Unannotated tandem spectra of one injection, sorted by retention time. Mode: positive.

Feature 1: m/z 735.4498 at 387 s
186.0777 [54] / 203.1311 [54] / 353.1908 [52] / 644.0244 [98] / 644.4304 [56] / 662.0801 [67] / 662.9015 [69] / 690.7725 [62] / 694.1183 [79] / 735.4501 [1000]

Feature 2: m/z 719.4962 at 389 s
118.0884 [80] / 133.0843 [50] / 184.0745 [61] / 243.2858 [59] / 306.2756 [130] / 325.8820 [66] / 662.9332 [52] / 675.1306 [76] / 716.5223 [94] / 719.4924 [1000]

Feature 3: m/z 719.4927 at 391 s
184.0720 [105] / 306.2696 [89] / 308.9173 [97] / 318.9060 [71] / 338.0048 [76] / 387.1926 [82] / 389.2716 [92] / 677.4290 [95] / 716.5292 [105] / 719.4918 [1000]

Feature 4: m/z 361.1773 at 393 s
127.0391 [76] / 131.0876 [76] / 133.0314 [93] / 199.1490 [79] / 200.0596 [112] / 209.9423 [63] / 305.1918 [66] / 345.8572 [76] / 359.1983 [134] / 361.1763 [1000]

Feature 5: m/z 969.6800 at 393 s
131.0854 [73] / 178.0934 [60] / 198.9667 [63] / 233.1690 [63] / 495.3016 [63] / 810.0089 [65] / 812.6840 [60] / 965.7135 [183] / 966.7134 [68] / 969.6726 [1000]

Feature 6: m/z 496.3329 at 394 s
89.0573 [75] / 99.0749 [87] / 109.1029 [75] / 117.0917 [89] / 133.0911 [129] / 135.1156 [95] / 275.0907 [81] / 304.2793 [87] / 494.2775 [92] / 496.3294 [1000]

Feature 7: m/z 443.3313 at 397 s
220.0844 [90] / 234.1647 [45] / 245.1418 [59] / 251.0026 [45] / 358.2657 [59] / 382.7813 [54] / 383.1248 [45] / 406.3083 [54] / 425.3252 [66] / 443.3354 [1000]

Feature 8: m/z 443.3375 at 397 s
133.0872 [68] / 140.0716 [121] / 149.0122 [41] / 155.0648 [55] / 224.9995 [39] / 269.2293 [64] / 345.6911 [55] / 377.0791 [62] / 443.3370 [1000]

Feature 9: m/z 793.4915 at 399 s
87.0439 [110] / 115.9631 [63] / 133.0918 [110] / 159.1197 [99] / 242.2852 [63] / 277.1771 [99] / 299.1368 [164] / 467.1952 [63] / 479.2978 [66] / 793.4918 [1000]

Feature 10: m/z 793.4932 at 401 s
86.0965 [67] / 87.0450 [116] / 180.0849 [67] / 237.1448 [64] / 242.2883 [86] / 243.1305 [86] / 618.4062 [76] / 747.4729 [69] / 791.5097 [74] / 793.4979 [1000]

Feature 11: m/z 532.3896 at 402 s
191.9447 [158] / 243.2902 [164] / 248.9810 [158] / 348.8407 [145] / 426.0689 [151] / 428.8632 [151] / 523.7759 [178] / 527.7800 [125] / 532.3902 [1000]

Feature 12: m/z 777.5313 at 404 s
137.1305 [66] / 294.0503 [74] / 482.3469 [66] / 628.5314 [74] / 711.9719 [91] / 735.4850 [115] / 773.5773 [71] / 774.5724 [150] / 775.5989 [142] / 777.5314 [1000]

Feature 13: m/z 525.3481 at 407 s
89.0589 [183] / 133.0886 [148] / 142.0231 [72] / 184.0776 [76] / 198.1570 [85] / 215.1469 [170] / 283.1764 [94] / 459.2476 [76] / 509.4018 [224] / 525.3516 [1000]

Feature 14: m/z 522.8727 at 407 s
133.0851 [436] / 175.1283 [400] / 215.1426 [891] / 223.0602 [582] / 327.1982 [691] / 347.1678 [582] / 407.8811 [545] / 479.7567 [491] / 509.3954 [1000] / 521.3300 [436]

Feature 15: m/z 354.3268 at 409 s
77.0046 [227] / 113.0765 [268] / 118.0729 [258] / 121.0983 [330] / 143.0879 [330] / 191.1718 [237] / 248.9467 [289] / 314.2829 [227] / 331.3025 [1000] / 349.2581 [186]

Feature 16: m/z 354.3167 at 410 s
93.0380 [483] / 95.0143 [733] / 129.0838 [633] / 142.9690 [483] / 267.8753 [467] / 331.2743 [683] / 331.3001 [817] / 332.3118 [1000] / 349.3204 [617] / 354.3196 [550]

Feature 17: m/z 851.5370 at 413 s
169.1970 [69] / 263.2502 [71] / 313.2697 [79] / 445.3177 [88] / 532.4037 [59] / 805.5212 [157] / 807.1660 [64] / 842.4901 [57] / 847.8516 [61] / 851.5438 [1000]

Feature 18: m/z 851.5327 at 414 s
87.0429 [96] / 117.0892 [56] / 313.2721 [76] / 473.2808 [54] / 479.8390 [74] / 605.6016 [60] / 805.4785 [62] / 805.5276 [120] / 847.5530 [80] / 851.5392 [1000]

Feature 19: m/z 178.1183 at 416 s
119.0486 [1000] / 119.9444 [151] / 120.0868 [217] / 134.0858 [198] / 153.9376 [170]

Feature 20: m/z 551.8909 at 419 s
99.9855 [274] / 117.0885 [706] / 119.0885 [333] / 138.9059 [265] / 204.8806 [333] / 244.1677 [1000] / 317.2795 [373] / 399.8409 [274] / 407.2962 [274] / 544.2578 [314]

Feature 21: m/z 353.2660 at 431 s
75.0265 [74] / 93.0305 [83] / 97.0994 [80] / 131.0870 [110] / 313.2950 [86] / 331.3112 [314] / 332.7404 [104] / 349.3319 [83] / 351.1894 [86] / 353.2621 [1000]

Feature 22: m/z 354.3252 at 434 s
77.0052 [253] / 93.0352 [116] / 117.0718 [209] / 143.0870 [140] / 196.0842 [92] / 311.2634 [92] / 313.2905 [212] / 331.3022 [1000] / 332.3036 [106] / 333.3105 [216]

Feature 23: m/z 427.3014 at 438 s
171.0744 [97] / 183.1688 [59] / 241.1424 [73] / 301.1342 [47] / 342.8659 [106] / 366.9742 [82] / 371.2268 [85] / 384.7376 [103] / 425.2373 [65] / 427.3008 [1000]

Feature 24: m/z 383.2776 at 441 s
101.0707 [65] / 140.9612 [77] / 254.8259 [48] / 324.0684 [46] / 325.2029 [53] / 381.2383 [75] / 381.3269 [265] / 383.2782 [1000]

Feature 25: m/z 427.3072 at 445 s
219.1662 [56] / 287.2379 [46] / 298.1220 [84] / 315.1153 [61] / 382.2940 [59] / 384.7412 [69] / 391.7031 [54] / 425.2839 [87] / 427.3062 [1000]

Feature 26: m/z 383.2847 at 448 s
128.1152 [744] / 146.9585 [1000] / 196.0899 [581] / 255.0384 [442] / 312.3271 [581] / 339.3629 [628] / 339.9691 [372] / 343.2663 [395] / 381.2976 [837] / 381.3256 [535]

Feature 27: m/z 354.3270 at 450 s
99.0629 [89] / 118.0767 [89] / 131.0863 [217] / 163.1513 [111] / 171.1160 [89] / 313.3044 [261] / 331.3002 [1000] / 332.3033 [261] / 350.2455 [121] / 350.3124 [92]

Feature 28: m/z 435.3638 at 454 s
98.9844 [1000] / 116.9929 [93] / 208.1408 [77] / 239.1277 [52] / 267.1782 [92] / 269.0967 [45] / 305.9834 [54] / 318.9042 [49] / 347.1783 [62] / 381.1716 [45]

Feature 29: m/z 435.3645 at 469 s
98.9848 [1000] / 100.9908 [92] / 116.9932 [92] / 190.8994 [60] / 217.2000 [53] / 267.1710 [44] / 268.0932 [64] / 283.2625 [48] / 313.0041 [76]

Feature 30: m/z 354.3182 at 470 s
113.0320 [124] / 117.0724 [147] / 295.2669 [98] / 313.2916 [153] / 313.3057 [153] / 315.2812 [138] / 331.2990 [1000] / 332.3048 [395] / 349.3007 [127] / 354.3205 [366]

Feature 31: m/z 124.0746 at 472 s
83.0611 [1000] / 93.0472 [593]

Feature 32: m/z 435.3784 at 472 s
85.1062 [85] / 98.9838 [1000] / 100.9893 [59] / 116.9953 [282] / 181.9742 [82] / 205.1047 [69] / 264.1945 [72] / 267.1689 [54] / 283.1372 [67] / 433.3038 [85]

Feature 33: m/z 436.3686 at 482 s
98.9838 [1000] / 100.9886 [94] / 109.0989 [62] / 116.9942 [188] / 267.1719 [125] / 307.2230 [43]

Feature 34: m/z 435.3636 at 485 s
98.9834 [1000] / 116.9941 [124] / 213.0065 [40] / 267.1729 [151] / 392.8219 [48]

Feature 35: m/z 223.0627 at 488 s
156.9833 [126] / 177.9579 [264] / 182.9580 [93] / 191.0002 [271] / 200.9744 [290] / 201.9701 [175] / 205.1897 [190] / 207.0336 [171] / 209.0106 [521] / 223.0613 [1000]

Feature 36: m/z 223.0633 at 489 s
101.9393 [152] / 149.0228 [138] / 159.9469 [195] / 182.9650 [200] / 190.9994 [314] / 198.9762 [238] / 200.9731 [152] / 207.0315 [219] / 209.0100 [371] / 223.0613 [1000]

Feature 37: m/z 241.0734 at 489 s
85.1000 [1000] / 147.1177 [593] / 203.8741 [315] / 225.0375 [574]

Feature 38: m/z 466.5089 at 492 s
144.0628 [628] / 155.0114 [628] / 164.9065 [605] / 212.2363 [1000] / 225.0479 [930] / 243.2833 [582] / 286.0112 [582] / 298.3174 [767] / 356.0648 [628] / 377.0124 [767]

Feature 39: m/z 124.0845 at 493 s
96.0462 [53] / 124.0871 [1000]

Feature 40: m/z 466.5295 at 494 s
89.0633 [102] / 101.0603 [79] / 150.0442 [76] / 158.1286 [111] / 215.1558 [102] / 223.0593 [95] / 283.1671 [92] / 312.1642 [111] / 371.0981 [79] / 466.5290 [1000]

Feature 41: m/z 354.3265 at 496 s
75.0266 [112] / 80.0210 [140] / 97.1067 [99] / 117.0738 [104] / 147.0835 [205] / 313.3010 [249] / 331.3011 [1000] / 332.3068 [239] / 345.8055 [101] / 349.3228 [96]

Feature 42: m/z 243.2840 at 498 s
85.1024 [1000] / 204.8758 [194]

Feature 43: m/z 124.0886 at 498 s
82.0310 [63] / 124.0859 [1000]

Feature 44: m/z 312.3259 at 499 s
111.0985 [86] / 206.8916 [66] / 211.1307 [69] / 251.0713 [46] / 266.1013 [51] / 270.2768 [91] / 290.8850 [71] / 310.3028 [160] / 312.3225 [1000]

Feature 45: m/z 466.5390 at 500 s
177.1134 [59] / 206.0929 [52] / 223.0583 [80] / 225.0617 [83] / 242.2902 [59] / 300.0703 [72] / 301.0608 [67] / 431.3492 [96] / 463.3252 [54] / 466.5393 [1000]

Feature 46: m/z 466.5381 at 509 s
81.0685 [80] / 85.1010 [66] / 89.0608 [75] / 111.1157 [92] / 133.0878 [72] / 293.8114 [75] / 315.2870 [80] / 352.2766 [97] / 407.3479 [106] / 466.5360 [1000]

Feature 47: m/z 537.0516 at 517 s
87.0450 [167] / 117.0949 [256] / 145.9689 [136] / 233.1760 [201] / 281.2922 [147] / 282.2772 [1000] / 283.2836 [188] / 299.3010 [150] / 355.0626 [201] / 371.1008 [160]

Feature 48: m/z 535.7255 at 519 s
81.0308 [249] / 87.0435 [249] / 99.0817 [385] / 117.0902 [707] / 175.1391 [115] / 204.1509 [166] / 233.1766 [151] / 244.1634 [278] / 282.2787 [1000] / 475.2967 [133]

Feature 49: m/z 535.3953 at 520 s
87.0440 [197] / 117.0907 [1000] / 175.1322 [861] / 186.1231 [539] / 233.1717 [175] / 273.1827 [166] / 282.2845 [391] / 283.2882 [166] / 291.2097 [188] / 533.3183 [166]

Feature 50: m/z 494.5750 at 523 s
87.0408 [464] / 117.0838 [290] / 158.1217 [478] / 171.0885 [536] / 221.1351 [449] / 267.1682 [1000] / 283.1671 [275] / 379.3325 [319] / 433.3185 [275] / 435.3531 [406]

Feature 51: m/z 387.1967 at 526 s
107.0871 [76] / 128.0575 [89] / 138.0621 [70] / 199.0767 [68] / 231.9668 [76] / 235.0659 [100] / 322.3148 [79] / 341.1928 [146] / 385.2567 [382] / 387.1964 [1000]

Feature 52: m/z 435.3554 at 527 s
98.9843 [1000] / 116.9941 [91] / 197.0091 [50] / 214.9839 [46] / 267.1714 [64] / 433.2989 [157]

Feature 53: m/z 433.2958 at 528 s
98.9840 [1000] / 197.0089 [99] / 210.9921 [53] / 213.0070 [100] / 214.9869 [59] / 229.0028 [81] / 267.0892 [73] / 267.1633 [57] / 333.2475 [60] / 433.2971 [179]

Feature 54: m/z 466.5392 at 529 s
117.0934 [101] / 121.1071 [78] / 133.0829 [78] / 135.1190 [92] / 167.0588 [89] / 223.0579 [134] / 271.2144 [98] / 348.3387 [109] / 464.3480 [98] / 466.5348 [1000]

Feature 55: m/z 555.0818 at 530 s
81.0317 [267] / 99.0782 [109] / 117.0901 [1000] / 175.1339 [522] / 176.1352 [127] / 186.1259 [269] / 233.1745 [231] / 282.2818 [124] / 291.2146 [318] / 389.2448 [116]

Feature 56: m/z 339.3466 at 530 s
85.1070 [526] / 109.0985 [596] / 121.0941 [456] / 128.1041 [877] / 140.1171 [421] / 151.1495 [526] / 156.1391 [596] / 170.1551 [509] / 197.1322 [561] / 321.3044 [1000]

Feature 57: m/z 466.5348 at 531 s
84.0808 [59] / 89.0633 [153] / 97.1013 [74] / 119.0836 [79] / 127.1012 [61] / 184.1695 [61] / 225.0450 [71] / 346.2429 [69] / 366.3670 [61] / 466.5390 [1000]

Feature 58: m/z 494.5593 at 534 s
98.9838 [824] / 108.0816 [737] / 133.0843 [579] / 199.1371 [526] / 221.1344 [561] / 228.8762 [509] / 239.0094 [561] / 267.1740 [1000] / 426.1428 [614] / 435.3606 [754]

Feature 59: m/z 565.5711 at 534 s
117.0922 [324] / 175.1345 [138] / 281.2908 [143] / 282.2791 [600] / 283.2769 [269] / 299.3023 [191] / 310.3101 [1000] / 311.3147 [427] / 389.2625 [122] / 565.5661 [603]

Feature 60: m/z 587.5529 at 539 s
164.9578 [42] / 186.1239 [56] / 226.1325 [49] / 363.0645 [64] / 372.2462 [46] / 448.2953 [53] / 484.7331 [46] / 531.2485 [93] / 558.0208 [127] / 587.5504 [1000]

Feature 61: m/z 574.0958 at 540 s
81.0311 [151] / 117.0906 [1000] / 175.1321 [341] / 186.1272 [576] / 215.1461 [303] / 233.1740 [543] / 244.1656 [169] / 447.2876 [141] / 505.3467 [162] / 572.0294 [136]

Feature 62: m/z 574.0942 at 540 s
81.0322 [312] / 87.0439 [203] / 117.0908 [1000] / 175.1324 [794] / 186.1249 [322] / 233.1715 [618] / 291.2152 [136] / 314.2047 [150] / 389.2650 [146] / 572.0265 [163]

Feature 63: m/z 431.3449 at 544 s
85.1027 [333] / 98.9838 [1000] / 151.0764 [412] / 165.0536 [520] / 165.0864 [343] / 167.0686 [902] / 189.0921 [451] / 191.0938 [333] / 291.1890 [372] / 429.2795 [981]

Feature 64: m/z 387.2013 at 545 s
123.1179 [73] / 323.1924 [51] / 339.3493 [155] / 340.8715 [62] / 341.1458 [51] / 341.1895 [169] / 385.2554 [249] / 385.3023 [71] / 387.1974 [1000]

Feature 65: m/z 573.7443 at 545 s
81.0307 [281] / 117.0917 [1000] / 157.1212 [216] / 175.1281 [551] / 186.1225 [388] / 215.1494 [253] / 233.1755 [416] / 291.2134 [281] / 302.2052 [263] / 313.1969 [216]

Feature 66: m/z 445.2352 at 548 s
149.0210 [486] / 183.1255 [138] / 193.0838 [186] / 197.1372 [148] / 203.1096 [129] / 223.0662 [148] / 385.2631 [152] / 399.2340 [167] / 443.2980 [438] / 443.3321 [1000]

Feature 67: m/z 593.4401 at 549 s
81.0324 [146] / 99.0814 [177] / 115.0739 [162] / 117.0902 [1000] / 175.1329 [356] / 186.1278 [188] / 215.1445 [193] / 233.1713 [181] / 310.3112 [177] / 591.3765 [126]

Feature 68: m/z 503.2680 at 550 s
190.8971 [467] / 191.1033 [383] / 242.2862 [433] / 245.1329 [467] / 337.2258 [533] / 354.2369 [450] / 387.2473 [433] / 406.3571 [400] / 457.2819 [567] / 501.3397 [1000]

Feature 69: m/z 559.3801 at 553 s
101.0957 [103] / 117.0933 [159] / 123.0676 [114] / 124.0885 [111] / 203.1241 [142] / 300.2851 [89] / 451.9939 [89] / 515.3196 [89] / 557.3377 [86] / 559.3832 [1000]

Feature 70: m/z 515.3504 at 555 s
98.9859 [61] / 145.1056 [52] / 157.0823 [50] / 228.2335 [48] / 239.2289 [56] / 406.1369 [54] / 513.3395 [63] / 513.5286 [56] / 513.6542 [61] / 515.3563 [1000]

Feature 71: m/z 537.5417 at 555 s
87.0432 [158] / 223.0617 [78] / 239.1554 [74] / 249.1398 [73] / 282.2774 [1000] / 283.2838 [164] / 299.3072 [141] / 371.0887 [76] / 499.2680 [76] / 520.5347 [76]

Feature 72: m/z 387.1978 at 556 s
111.0417 [95] / 121.0992 [92] / 123.1159 [92] / 232.0363 [92] / 254.2109 [87] / 265.0266 [92] / 329.0831 [90] / 384.2985 [75] / 385.2573 [303] / 387.1960 [1000]

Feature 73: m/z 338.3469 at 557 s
86.0635 [97] / 97.1068 [124] / 123.1153 [103] / 135.1200 [193] / 162.9062 [97] / 268.2877 [103] / 305.3083 [100] / 321.3158 [179] / 336.3260 [135] / 338.3422 [1000]

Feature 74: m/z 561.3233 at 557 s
88.0483 [124] / 137.1139 [107] / 282.2803 [1000] / 299.3065 [130] / 300.3250 [80] / 310.3150 [775] / 311.3124 [112] / 559.3833 [469] / 559.5241 [141] / 561.3248 [469]

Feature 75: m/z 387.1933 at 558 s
109.0645 [76] / 109.1024 [59] / 183.1028 [76] / 223.0459 [59] / 252.0014 [62] / 341.1938 [175] / 367.2434 [73] / 385.2546 [166] / 385.3591 [78] / 387.1978 [1000]

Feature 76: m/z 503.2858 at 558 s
108.0889 [84] / 146.1123 [102] / 157.1119 [60] / 399.2253 [63] / 416.3610 [87] / 459.2872 [87] / 468.8000 [90] / 500.5222 [123] / 501.3461 [210] / 503.2835 [1000]

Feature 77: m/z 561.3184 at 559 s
281.2921 [134] / 282.2770 [806] / 299.3076 [231] / 309.3232 [125] / 310.2734 [113] / 310.3105 [697] / 327.3333 [102] / 559.3836 [1000] / 559.5261 [150] / 561.3255 [672]

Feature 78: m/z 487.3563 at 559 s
133.0959 [72] / 135.1146 [90] / 215.1078 [61] / 238.1639 [78] / 249.1862 [72] / 255.7106 [81] / 276.1187 [64] / 485.2942 [92] / 485.3438 [87] / 487.3567 [1000]

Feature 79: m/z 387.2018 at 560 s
96.0909 [70] / 177.1165 [51] / 226.2168 [55] / 249.0970 [79] / 283.1658 [57] / 339.3463 [46] / 341.1897 [278] / 385.0862 [90] / 385.2591 [570] / 387.1995 [1000]

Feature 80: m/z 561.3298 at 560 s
87.0454 [141] / 281.2921 [132] / 282.2800 [741] / 309.3268 [212] / 310.3113 [923] / 515.3140 [165] / 559.3795 [1000] / 559.4701 [165] / 559.5246 [353] / 561.3243 [982]

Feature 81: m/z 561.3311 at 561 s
90.9778 [156] / 193.0870 [97] / 231.0833 [99] / 282.2241 [147] / 282.2809 [884] / 299.3048 [163] / 310.3076 [676] / 559.3810 [1000] / 559.5164 [106] / 561.3265 [797]

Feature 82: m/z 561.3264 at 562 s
84.0453 [129] / 282.2775 [732] / 309.3328 [142] / 310.3098 [617] / 345.2204 [92] / 544.5109 [89] / 546.7823 [115] / 559.3777 [761] / 559.5247 [276] / 561.3240 [1000]

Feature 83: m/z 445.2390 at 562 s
91.0569 [42] / 161.0942 [49] / 171.1246 [49] / 177.1633 [46] / 192.1064 [49] / 399.2364 [82] / 442.2815 [54] / 443.2652 [49] / 443.3294 [389] / 445.2419 [1000]

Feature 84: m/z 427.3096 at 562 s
117.0953 [1000] / 165.0894 [590] / 181.1898 [616] / 205.1250 [770] / 239.1510 [1000] / 256.2897 [667] / 285.2051 [590] / 336.3307 [564] / 359.2487 [641] / 410.2346 [667]

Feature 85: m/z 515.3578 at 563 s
89.0579 [68] / 151.1506 [85] / 162.9073 [78] / 168.9196 [73] / 175.1292 [71] / 267.1711 [68] / 283.2727 [90] / 321.7821 [90] / 478.2162 [83] / 515.3541 [1000]

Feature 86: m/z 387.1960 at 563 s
125.0939 [74] / 162.0686 [83] / 193.1945 [62] / 225.0426 [74] / 283.2633 [80] / 341.1954 [133] / 384.2833 [53] / 385.2259 [62] / 385.2598 [283] / 387.2000 [1000]

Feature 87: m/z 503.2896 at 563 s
104.9942 [288] / 121.0320 [325] / 169.0797 [638] / 295.1840 [288] / 338.3439 [313] / 411.2806 [363] / 457.2760 [963] / 458.2835 [450] / 501.3377 [1000] / 501.3770 [912]

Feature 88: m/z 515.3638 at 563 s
81.0326 [351] / 149.0947 [312] / 169.1031 [351] / 252.8806 [312] / 255.1533 [377] / 269.2572 [312] / 311.2955 [454] / 472.7033 [299] / 512.5172 [1000] / 513.2939 [402]

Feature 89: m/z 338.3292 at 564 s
81.0699 [1000] / 83.0860 [623] / 93.0718 [580] / 99.1094 [521] / 170.1520 [406] / 196.1347 [507] / 303.3062 [580] / 304.3058 [348] / 320.3074 [348] / 321.3124 [435]

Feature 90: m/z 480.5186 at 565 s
87.0446 [526] / 116.9894 [120] / 177.1161 [91] / 227.2062 [149] / 228.2366 [188] / 251.1815 [94] / 283.1714 [179] / 339.3062 [84] / 407.2877 [136] / 480.5129 [1000]

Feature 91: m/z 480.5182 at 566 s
87.0439 [138] / 155.1416 [50] / 167.0688 [103] / 196.1199 [50] / 197.1190 [50] / 256.2645 [74] / 257.2625 [71] / 311.1179 [48] / 465.3817 [138] / 480.5154 [1000]

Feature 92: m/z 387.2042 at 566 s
81.0678 [78] / 109.0682 [177] / 137.0921 [81] / 287.1491 [108] / 339.3545 [183] / 341.1913 [163] / 342.1992 [131] / 371.2284 [93] / 385.2560 [320] / 387.2007 [1000]

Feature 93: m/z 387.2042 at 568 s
145.9827 [51] / 181.9817 [60] / 190.8210 [69] / 225.0400 [55] / 339.3481 [80] / 341.1859 [60] / 385.2565 [251] / 385.3033 [80] / 385.3491 [58] / 387.2015 [1000]

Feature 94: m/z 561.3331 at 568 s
87.0474 [69] / 282.2781 [391] / 299.3059 [79] / 309.3241 [126] / 310.2805 [65] / 310.3120 [210] / 327.3349 [70] / 559.3804 [1000] / 559.5242 [201] / 561.3262 [872]

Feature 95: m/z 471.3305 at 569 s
95.0828 [52] / 135.1235 [52] / 139.1077 [54] / 277.0984 [52] / 327.8440 [52] / 354.8200 [54] / 457.2257 [64] / 469.2180 [54] / 469.3311 [62] / 471.3310 [1000]

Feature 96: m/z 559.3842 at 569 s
87.0446 [117] / 124.0871 [127] / 162.1410 [91] / 197.1157 [127] / 223.1038 [84] / 290.8312 [79] / 457.2910 [150] / 515.2947 [150] / 555.8379 [81] / 559.3787 [1000]

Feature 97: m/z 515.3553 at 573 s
134.9848 [62] / 146.9010 [52] / 191.9040 [66] / 203.1580 [66] / 283.2622 [58] / 346.2571 [52] / 347.9493 [80] / 497.4427 [68] / 513.3326 [126] / 515.3516 [1000]

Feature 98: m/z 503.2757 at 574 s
121.0988 [388] / 125.1344 [388] / 169.0852 [350] / 212.1125 [350] / 286.8061 [413] / 295.1900 [325] / 350.3707 [288] / 377.2023 [300] / 399.2306 [562] / 501.3579 [1000]

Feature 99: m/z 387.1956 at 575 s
80.9504 [39] / 90.9745 [53] / 106.0593 [37] / 198.1926 [48] / 240.9080 [69] / 283.1471 [39] / 313.3326 [44] / 341.1990 [36] / 385.2518 [245] / 387.1994 [1000]

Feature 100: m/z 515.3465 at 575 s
123.1000 [620] / 129.0687 [560] / 154.0206 [600] / 168.9206 [580] / 190.9003 [860] / 248.9816 [560] / 259.2546 [800] / 270.2481 [580] / 512.4995 [1000] / 513.2609 [580]

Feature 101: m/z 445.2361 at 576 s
107.9680 [61] / 127.9416 [61] / 133.1019 [73] / 247.1518 [73] / 359.0288 [63] / 399.2348 [195] / 443.2943 [362] / 443.3365 [366] / 443.4198 [70] / 445.2359 [1000]

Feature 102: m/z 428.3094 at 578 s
90.9731 [121] / 107.0837 [121] / 255.1502 [136] / 261.0923 [116] / 371.2260 [192] / 381.2960 [106] / 382.3308 [111] / 426.2978 [136] / 426.4703 [151] / 428.3031 [1000]

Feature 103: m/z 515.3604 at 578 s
80.9477 [63] / 121.0621 [52] / 235.1886 [63] / 305.1592 [56] / 433.9087 [67] / 455.3399 [48] / 470.3292 [52] / 512.5035 [69] / 513.3709 [67] / 515.3531 [1000]

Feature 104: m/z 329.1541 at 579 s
98.9837 [84] / 123.1165 [84] / 158.0684 [87] / 221.2260 [84] / 227.1954 [91] / 257.1901 [77] / 266.0122 [77] / 283.1674 [164] / 327.1547 [91] / 329.1534 [1000]

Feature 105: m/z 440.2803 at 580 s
87.0462 [100] / 98.9844 [130] / 133.0806 [197] / 239.1492 [140] / 279.1455 [120] / 319.1759 [100] / 324.2087 [130] / 430.9846 [100] / 437.1893 [127] / 438.5035 [1000]

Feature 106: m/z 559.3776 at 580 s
87.0448 [75] / 88.0483 [46] / 124.0905 [46] / 195.1000 [55] / 223.9421 [64] / 255.2368 [41] / 515.3207 [52] / 556.3664 [119] / 557.3763 [124] / 559.3801 [1000]

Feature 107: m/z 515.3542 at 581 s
89.0596 [53] / 157.1230 [47] / 185.9467 [49] / 220.1069 [47] / 256.2592 [83] / 409.9861 [53] / 463.0289 [53] / 512.5053 [76] / 513.5032 [93] / 515.3549 [1000]

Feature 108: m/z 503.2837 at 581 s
168.0774 [73] / 225.1492 [81] / 235.1044 [87] / 261.1377 [73] / 331.2099 [78] / 411.2775 [99] / 457.2811 [192] / 501.3353 [276] / 501.3720 [157] / 503.2824 [1000]

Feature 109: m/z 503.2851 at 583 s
338.7716 [48] / 356.3562 [68] / 358.2406 [44] / 443.3403 [54] / 457.2850 [74] / 485.3415 [42] / 500.3722 [42] / 501.3289 [202] / 501.3762 [114] / 503.2820 [1000]

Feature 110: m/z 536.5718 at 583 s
87.0438 [56] / 133.0983 [67] / 277.2258 [52] / 282.2823 [427] / 284.2938 [132] / 285.3011 [95] / 299.2988 [148] / 533.3492 [59] / 534.3552 [62] / 536.5733 [1000]

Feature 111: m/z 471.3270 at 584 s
90.9807 [42] / 173.1297 [58] / 307.1875 [65] / 312.1812 [77] / 318.2693 [46] / 468.4234 [42] / 468.5508 [51] / 469.0510 [39] / 469.4835 [46] / 471.3297 [1000]

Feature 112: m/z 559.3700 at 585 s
87.0468 [1000] / 90.9725 [405] / 192.9115 [405] / 219.1040 [468] / 325.8658 [405] / 475.2694 [456] / 515.3170 [608] / 516.3142 [481] / 556.3679 [405] / 557.3907 [392]

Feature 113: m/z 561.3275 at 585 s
85.1031 [69] / 184.0659 [60] / 277.1369 [60] / 282.2773 [158] / 309.3435 [58] / 310.3050 [114] / 558.3683 [97] / 559.3813 [1000] / 559.5151 [216] / 561.3307 [894]

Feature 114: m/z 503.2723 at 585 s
165.0927 [860] / 227.1984 [791] / 257.1327 [535] / 264.2000 [605] / 353.3202 [860] / 363.2872 [674] / 400.2520 [1000] / 457.2723 [814] / 501.3285 [767] / 501.3615 [651]

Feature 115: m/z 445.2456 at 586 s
94.0634 [40] / 107.9677 [60] / 168.0704 [60] / 205.1133 [57] / 259.1094 [40] / 335.1738 [46] / 382.0788 [42] / 399.2435 [100] / 443.3248 [359] / 445.2407 [1000]

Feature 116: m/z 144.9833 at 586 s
121.9654 [1000] / 131.9598 [115] / 144.9813 [558]

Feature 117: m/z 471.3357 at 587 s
80.9381 [103] / 87.0433 [69] / 140.9599 [83] / 208.2034 [61] / 300.0694 [67] / 355.2906 [86] / 425.3159 [108] / 468.5341 [81] / 469.1989 [64] / 471.3300 [1000]

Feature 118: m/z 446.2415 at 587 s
107.9695 [522] / 167.0328 [367] / 341.1878 [477] / 399.2451 [866] / 400.2320 [433] / 443.3301 [911] / 444.2146 [422] / 444.2729 [289] / 444.3352 [833] / 446.2453 [1000]

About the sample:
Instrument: maXis
Study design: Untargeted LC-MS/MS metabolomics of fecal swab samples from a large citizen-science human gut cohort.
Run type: blank
Project: AmericanGut3K dataset
Keywords: Fecal
